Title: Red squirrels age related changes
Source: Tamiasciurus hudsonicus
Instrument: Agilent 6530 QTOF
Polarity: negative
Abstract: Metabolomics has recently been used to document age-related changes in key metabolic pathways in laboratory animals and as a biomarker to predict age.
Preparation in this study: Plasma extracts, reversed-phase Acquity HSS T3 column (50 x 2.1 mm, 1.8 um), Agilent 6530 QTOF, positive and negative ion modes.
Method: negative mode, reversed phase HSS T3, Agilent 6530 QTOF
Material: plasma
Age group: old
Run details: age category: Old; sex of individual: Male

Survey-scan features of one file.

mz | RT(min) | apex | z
704.414 | 22.81 | 2.4e3 | -
750.449 | 22.81 | 2.0e3 | -
889.534 | 22.81 | 1.8e3 | -
705.437 | 22.81 | 1.5e3 | -
954.549 | 22.81 | 1.4e3 | -
427.164 | 22.82 | 5.2e3 | 1
876.551 | 22.82 | 4.7e3 | 1
730.428 | 22.82 | 4.0e3 | -
916.550 | 22.82 | 3.9e3 | 1
710.437 | 22.82 | 3.7e3 | 1
531.426 | 22.82 | 3.7e3 | -
839.682 | 22.82 | 3.5e3 | 1
888.546 | 22.82 | 3.3e3 | -
906.544 | 22.82 | 2.8e3 | 1
541.458 | 22.82 | 2.1e3 | -
599.506 | 22.82 | 2.1e3 | -
834.519 | 22.82 | 2.1e3 | -
899.548 | 22.82 | 1.9e3 | -
840.499 | 22.82 | 1.7e3 | -
770.469 | 22.82 | 1.7e3 | -
740.472 | 22.82 | 7.0e3 | 1
451.342 | 22.82 | 3.8e3 | -
696.417 | 22.82 | 3.7e3 | -
408.162 | 22.82 | 3.2e3 | -
720.436 | 22.82 | 3.1e3 | 1
788.490 | 22.82 | 2.8e3 | 1
922.546 | 22.82 | 2.4e3 | -
440.187 | 22.82 | 2.3e3 | -
958.551 | 22.82 | 2.0e3 | 1
794.484 | 22.82 | 2.0e3 | -
880.542 | 22.82 | 2.0e3 | -
421.329 | 22.82 | 1.5e3 | -
454.184 | 22.82 | 1.5e3 | -
974.553 | 22.82 | 1.3e3 | -
226.978 | 22.82 | 1.3e3 | -
932.550 | 22.83 | 4.9e3 | 1
552.367 | 22.83 | 4.9e3 | 1
900.547 | 22.83 | 3.9e3 | 1
532.304 | 22.83 | 3.4e3 | -
369.306 | 22.83 | 3.4e3 | -
